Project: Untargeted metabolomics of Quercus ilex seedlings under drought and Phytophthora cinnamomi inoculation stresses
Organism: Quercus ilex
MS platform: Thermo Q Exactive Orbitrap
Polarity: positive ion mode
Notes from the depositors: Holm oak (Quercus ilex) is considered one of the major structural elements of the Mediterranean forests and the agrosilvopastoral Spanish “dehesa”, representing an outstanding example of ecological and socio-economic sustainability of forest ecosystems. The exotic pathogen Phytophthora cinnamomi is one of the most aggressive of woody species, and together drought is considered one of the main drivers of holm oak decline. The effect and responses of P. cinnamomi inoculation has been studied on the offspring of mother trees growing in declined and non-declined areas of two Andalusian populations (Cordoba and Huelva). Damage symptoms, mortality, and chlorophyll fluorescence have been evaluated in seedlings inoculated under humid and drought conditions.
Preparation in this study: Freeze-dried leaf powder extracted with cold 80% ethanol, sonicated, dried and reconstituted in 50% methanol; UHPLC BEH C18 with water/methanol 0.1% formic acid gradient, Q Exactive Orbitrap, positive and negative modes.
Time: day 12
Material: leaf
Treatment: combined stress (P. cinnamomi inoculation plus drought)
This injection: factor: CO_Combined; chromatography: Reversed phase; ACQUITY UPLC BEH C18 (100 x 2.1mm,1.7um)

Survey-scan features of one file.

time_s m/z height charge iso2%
370 119.0853 1.5e6 - -
370 595.2136 1.5e6 1 -
370 495.1828 1.4e6 1 -
370 253.0914 1.3e6 - -
371 221.1531 3.9e6 1 -
371 261.1456 3.0e6 1 -
371 401.1563 2.2e6 1 -
371 505.2243 1.6e6 1 -
371 777.3075 1.6e6 1 -
371 367.1606 1.5e6 - -
371 657.2503 3.7e6 1 9
371 525.1567 2.4e6 1 -
371 373.1824 1.9e6 1 -
371 829.2872 1.3e6 1 -
372 339.1407 5.1e6 1 -
372 191.1037 3.1e6 1 -
372 265.1405 6.7e6 1 -
372 107.0853 6.2e6 1 -
372 209.0804 5.8e6 1 -
372 447.1827 3.9e6 1 -
372 181.0855 3.7e6 1 -
372 213.1117 2.6e6 1 -
372 227.1273 2.2e6 1 -
372 260.1851 1.8e6 - -
372 183.1376 1.4e6 - -
372 216.1226 3.3e6 - -
372 473.1984 2.3e6 1 14
372 195.1014 2.3e6 1 -
372 135.0801 1.9e6 - -
372 583.2140 1.7e6 1 -
372 560.2690 1.2e6 1 -
373 225.1480 7.5e6 1 -
373 487.2139 5.3e6 1 -
373 129.0543 2.5e6 - -
373 217.1430 1.9e6 - -
374 133.0343 7.8e6 - -
374 463.3245 6.3e6 1 -
374 134.9962 5.5e6 - -
374 211.0934 4.7e6 1 -
374 441.3426 3.5e6 1 -
374 503.2087 2.0e6 1 -
374 699.2823 1.5e6 1 -
374 165.0907 6.8e6 1 -
374 247.1300 5.9e6 1 -
374 263.1249 2.0e6 1 -
374 461.1983 1.7e6 1 -
374 136.9893 1.5e6 - -
374 799.2769 1.3e6 1 -
374 241.1429 5.5e6 1 -
375 207.1376 9.5e6 1 -
375 462.3478 1.2e7 2 -
375 473.3389 1.1e7 2 -
375 163.9763 1.0e7 1 -
375 165.1270 5.4e6 1 -
375 404.2271 2.1e6 1 -
375 505.2032 1.9e6 1 -
375 249.1456 1.9e6 1 -
375 453.1722 1.8e6 1 -
375 189.1270 1.5e6 1 -
375 378.2478 1.3e6 - -
376 109.1010 9.2e6 1 -
376 396.8007 7.1e6 2 -
376 378.2357 6.7e6 1 -
376 171.1375 4.6e6 1 -
376 517.2245 2.9e6 - -
376 407.7916 2.6e6 2 -
376 129.0543 2.5e6 - -
376 223.1324 2.0e6 - -
376 469.1461 2.0e6 1 13
376 449.1068 1.8e6 1 -
376 575.2663 1.4e6 1 -
376 421.1460 3.5e6 1 -
376 356.2535 3.4e6 1 -
376 417.1422 1.7e6 1 -
376 475.2141 1.4e6 - -
376 333.1902 5.1e6 1 -
376 350.2166 4.3e6 1 -
376 769.2665 1.4e6 1 -
376 495.2426 1.3e6 1 -
377 131.0488 2.3e6 - -
377 149.0957 3.8e6 - -
377 216.1953 3.5e6 1 -
377 293.1013 2.1e6 1 -
377 269.0691 2.0e6 - -
377 181.1218 1.1e7 1 -
377 123.1165 1.0e7 1 -
377 255.0898 1.0e7 1 -
377 170.1535 5.0e6 1 -
377 109.0645 2.7e6 - -
377 152.1430 2.1e6 - -
377 287.1160 2.0e6 - -
377 125.1322 1.7e6 - -
377 79.0539 1.4e6 - -
378 93.0696 7.9e6 1 -
378 139.1114 3.7e6 1 -
378 105.0696 2.2e6 - -
378 369.2156 2.2e6 - -
378 75.6103 1.6e6 - -
378 273.0624 1.5e6 - -
378 77.9412 4.4e6 - -
378 704.5010 3.9e6 1 -
378 75.4987 5.4e6 - -
378 366.7141 4.8e6 1 -
378 85.0635 2.6e6 - -
378 239.1122 1.7e6 - -
378 75.5002 7.9e6 - -
378 696.5370 6.9e6 1 9
378 75.4991 5.9e6 - -
378 368.2185 4.8e6 2 -
378 698.4840 4.1e6 2 -
378 367.2166 4.0e6 2 -
378 382.7277 3.9e6 2 -
378 724.5682 3.3e6 1 10
378 75.6117 2.4e6 - -
378 75.6107 2.0e6 - -
378 78.0541 2.0e6 - -
378 372.2129 1.2e6 2 -
379 77.9426 6.3e6 - -
379 77.9413 5.2e6 - -
379 717.4656 2.2e6 - -
379 114.0912 2.1e6 - -
379 331.2539 2.0e6 2 -
379 211.1296 1.9e6 - -
379 265.1065 1.9e6 1 -
379 78.0527 1.7e6 - -
379 137.1322 1.5e6 - -
379 401.1586 4.5e6 1 -
379 419.1695 2.4e6 1 -
379 253.1429 6.7e6 1 -
379 271.1535 4.3e6 1 -
379 235.1324 2.3e6 1 -
379 441.1509 1.9e6 1 -
379 357.1872 1.7e6 - -
380 306.1906 3.1e6 - -
380 491.1175 3.4e6 1 -
380 287.0545 1.3e6 - -
381 191.1426 5.3e6 1 -
381 371.2056 1.4e6 - -
381 393.1875 1.3e6 - -
381 513.0993 1.5e6 1 -
381 371.1481 2.4e6 1 -
381 669.2717 1.9e6 1 -
382 447.1827 4.0e6 1 -
382 225.1480 3.0e6 1 -
382 207.0988 9.8e6 - -
382 241.1429 5.4e6 1 -
382 247.1299 3.8e6 1 -
382 413.2137 3.0e6 1 -
382 471.2191 2.4e6 1 -
382 731.5027 2.0e6 1 -
382 123.0801 1.7e6 - -
382 339.2510 1.7e6 2 -
382 263.1249 1.6e6 - -
382 411.1405 1.5e6 1 -
382 389.1587 3.7e6 1 -
382 567.2035 1.7e6 1 -
383 595.2350 3.4e6 1 -
383 407.1692 1.7e6 1 -
383 251.1612 5.0e6 1 -
383 211.1688 4.6e6 1 -
383 123.1165 3.8e6 1 -
383 429.1511 2.7e6 1 -
383 609.2296 2.5e6 1 -
383 193.0857 2.4e6 1 -
383 129.0543 2.4e6 - -
383 399.2709 2.4e6 - -
383 515.2453 1.8e6 1 -
383 509.1621 1.8e6 1 -
384 267.1561 2.5e6 1 -
384 511.1412 2.1e6 1 -
384 341.1377 2.0e6 1 -
384 169.1219 1.9e6 - -
384 145.0856 1.7e6 - -
384 335.1330 1.4e6 1 -
384 533.2338 1.2e6 1 -
384 211.1299 2.4e6 1 -
385 523.1776 3.5e6 1 -
385 639.2398 3.3e6 1 10
385 357.1877 2.9e6 1 -
385 123.0437 1.2e6 - -
385 85.0646 1.4e6 - -
385 531.2402 1.0e7 1 3
385 509.2583 2.7e6 1 -
385 415.1721 1.7e6 1 -
385 433.2053 1.5e6 1 -
386 351.2248 3.5e6 1 -
386 329.2428 2.7e6 1 -
386 207.0987 1.1e7 1 -
386 167.1063 1.1e7 - -
387 529.8808 7.7e6 2 -
387 611.1384 7.5e6 1 7
387 518.8899 5.7e6 2 -
387 633.1202 4.1e6 1 10
387 559.1774 3.1e6 1 -
387 502.2273 2.9e6 1 -
387 293.1014 2.3e6 - -
387 227.1637 5.0e6 1 -
387 406.2427 1.7e6 1 -
387 371.2057 1.5e6 - -
387 359.1482 3.6e6 1 -
387 513.0994 3.3e6 1 -
387 272.2215 2.7e6 1 -
387 389.1587 2.3e6 - -
388 609.2294 4.7e6 1 8
388 453.3426 4.6e6 2 -
388 491.1174 3.9e6 1 -
388 240.1565 3.7e6 1 -
388 464.3336 2.8e6 2 -
388 244.1903 2.2e6 1 -
388 361.1638 1.9e6 1 -
388 172.1328 1.9e6 - -
388 537.1931 6.0e6 1 5
388 371.1670 1.4e6 1 -
388 399.1407 1.3e6 1 -
389 327.1584 4.4e6 1 -
389 345.1690 3.3e6 1 -
389 131.0489 3.0e6 1 -
389 524.2480 2.8e6 1 -
389 625.2087 2.1e6 1 -
389 137.0594 1.9e6 - -
389 223.0936 8.4e6 1 -
389 165.0907 6.7e6 1 -
389 137.1322 2.9e6 1 -
389 155.1063 2.6e6 1 -
389 183.1012 2.5e6 1 -
389 129.0542 2.4e6 - -
389 421.1460 2.3e6 1 -
389 137.0958 1.5e6 - -
389 567.2404 1.4e6 1 -
390 287.1248 2.7e6 1 -
390 247.1324 2.2e6 1 -
390 227.1273 5.7e6 1 -
390 267.1198 1.1e7 1 -
390 155.1427 2.2e6 1 -
390 241.2031 2.1e6 2 -
391 133.0343 8.7e6 - -
391 125.9860 3.6e6 - -
391 453.1722 2.3e6 1 -
391 399.1982 2.5e6 1 -
391 563.3393 1.5e6 1 -
391 427.1932 1.4e6 1 -
391 195.1350 1.4e6 - -
391 597.2299 1.4e6 1 -
392 203.1791 3.9e6 1 -
392 555.2766 3.3e6 1 -
392 399.2709 2.6e6 1 -
392 571.2351 2.0e6 1 -
392 221.1896 1.6e6 1 -
392 481.1672 1.5e6 1 -
392 191.1035 1.3e6 - -
392 529.1672 4.1e6 1 -
392 519.2193 3.1e6 1 -
392 239.2001 2.1e6 1 -
392 393.1877 1.4e6 1 -
393 455.1894 7.7e6 1 -
393 207.1377 7.6e6 1 -
393 229.1195 4.2e6 1 -
393 293.1014 3.1e6 1 -
393 609.2296 3.0e6 1 -
393 511.1569 2.4e6 1 -
393 401.2866 2.3e6 - -
393 191.0910 1.7e6 - -
393 518.2586 1.5e6 1 -
393 211.0962 1.4e6 - -
394 335.1330 5.1e6 1 -
394 145.0856 3.9e6 1 -
394 349.1486 3.6e6 1 -
394 576.4085 3.5e6 1 -
394 487.2141 3.0e6 1 -
394 256.0775 2.6e6 2 -
394 559.1779 2.3e6 1 -
394 473.2007 1.6e6 1 41
394 554.4266 1.5e6 1 -
394 489.2303 1.3e6 - -
394 167.0699 2.0e6 - -
394 171.1375 1.7e6 - -
394 153.1271 1.2e7 1 -
394 333.1902 4.6e6 1 -
394 147.0437 3.9e6 - -
394 350.2167 2.3e6 1 -
394 151.1114 2.2e6 - -
394 254.2109 1.5e6 - -
394 417.1423 1.2e6 - -
394 169.1219 7.2e6 1 -
394 109.1009 6.1e6 1 -
394 123.1165 5.0e6 1 -
394 127.1114 4.2e6 1 -
394 201.1481 2.4e6 1 -
395 109.0645 2.2e6 - -
395 165.1271 5.3e6 1 -
395 387.7948 1.2e6 2 -
395 424.7607 6.5e6 2 -
395 90.5071 3.7e6 - -
395 88.0634 3.6e6 - -
395 88.0651 3.4e6 - -
395 837.6521 2.1e6 - -
395 427.7562 2.1e6 2 -
395 810.6234 2.0e6 - -
395 88.1766 1.7e6 - -
395 90.6190 1.6e6 - -
395 90.6173 1.6e6 - -
395 88.1749 1.6e6 - -
395 830.5498 1.5e6 1 -
395 426.2603 1.3e6 - -
396 423.7589 5.1e6 2 -
396 423.2556 4.9e6 1 -
396 439.2687 4.1e6 1 -
396 90.5058 3.9e6 - -
396 811.5679 2.6e6 2 -
396 575.4314 2.1e6 2 -
396 408.7814 1.3e6 2 -
396 99.3243 1.2e6 - -
396 99.1990 3.2e6 - -
396 419.3290 2.5e6 2 -
396 449.7667 1.3e6 2 -
396 809.6208 4.6e6 - -
396 118.9792 4.0e6 - -
396 430.3213 1.4e6 - -
397 523.2740 7.5e6 1 6
397 439.7717 2.0e6 - -
397 135.1165 7.8e6 - -
397 309.0962 1.8e6 1 -
397 540.3008 1.6e6 - -
397 193.1196 1.2e7 1 -
397 525.1727 1.2e6 1 -
398 545.2559 7.4e6 1 6
398 281.1141 1.6e6 - -
398 509.8850 2.4e6 2 -
398 225.1481 3.8e6 1 -
398 129.0543 2.4e6 - -
398 165.0907 1.8e6 - -
398 242.1745 1.5e6 - -
398 469.3376 1.4e6 1 -
398 417.1533 1.3e6 - -
399 247.1300 4.5e6 1 -
399 491.3195 2.1e6 1 -
399 293.1014 3.5e6 1 -
399 131.0489 3.4e6 1 -
399 395.7929 2.5e6 2 -
399 359.1481 1.6e6 1 -
399 179.1426 5.4e6 - -
399 153.0907 1.5e6 - -
399 844.5866 1.5e6 1 -
399 637.2242 1.3e6 1 -
400 249.1457 1.0e7 1 -
400 529.1670 5.9e6 1 5
400 137.1322 5.9e6 1 -
400 195.1351 3.7e6 1 -
400 609.2296 1.9e6 1 -
400 190.1797 1.4e6 - -
400 98.9839 1.2e7 - -
400 134.9962 6.0e6 - -
400 455.1878 3.0e6 1 -
400 272.2215 1.4e6 - -
400 611.2452 3.2e6 1 7
400 525.1935 1.4e6 1 -
400 399.2708 5.2e6 1 -
401 251.1612 3.0e6 1 -
401 211.1687 2.1e6 - -
401 835.3131 1.6e6 1 -
401 607.2138 3.1e6 1 -
401 265.1403 2.0e6 1 -
401 487.2140 1.9e6 1 -
402 129.0542 2.7e6 - -
402 147.1165 6.9e6 1 -
402 122.0723 5.4e6 1 -
402 325.1316 4.6e6 1 -
402 332.1996 3.5e6 2 -
402 340.0960 3.4e6 - -
402 117.0695 2.9e6 1 -
402 119.0852 2.5e6 - -
402 299.1224 2.4e6 - -
402 308.0699 2.4e6 - -
402 391.1355 2.3e6 1 -
402 109.0645 2.2e6 - -
402 309.1541 2.0e6 - -
402 489.3565 1.6e6 1 -
402 223.1690 1.2e6 - -
402 254.2109 9.4e6 1 -
402 228.1267 8.4e6 2 -
402 109.1009 5.4e6 1 -
402 105.0696 5.1e6 1 -
402 123.0801 3.5e6 1 -
402 247.1088 3.3e6 1 -
402 277.1278 2.9e6 1 23
402 107.0489 2.6e6 - -
402 478.2272 2.5e6 1 -
402 311.0780 2.4e6 - -
402 91.0538 1.4e6 - -
402 317.0721 1.4e6 - -
402 326.1168 1.3e6 - -
403 523.1774 2.1e6 1 -
403 115.0539 2.0e6 - -
403 691.4013 1.3e6 1 -
403 473.2346 2.2e6 1 -
404 165.1270 3.6e6 1 -
404 219.1012 3.6e6 1 -
404 236.1671 2.2e6 1 -
404 254.1722 1.8e6 - -
404 543.2188 1.7e6 1 -
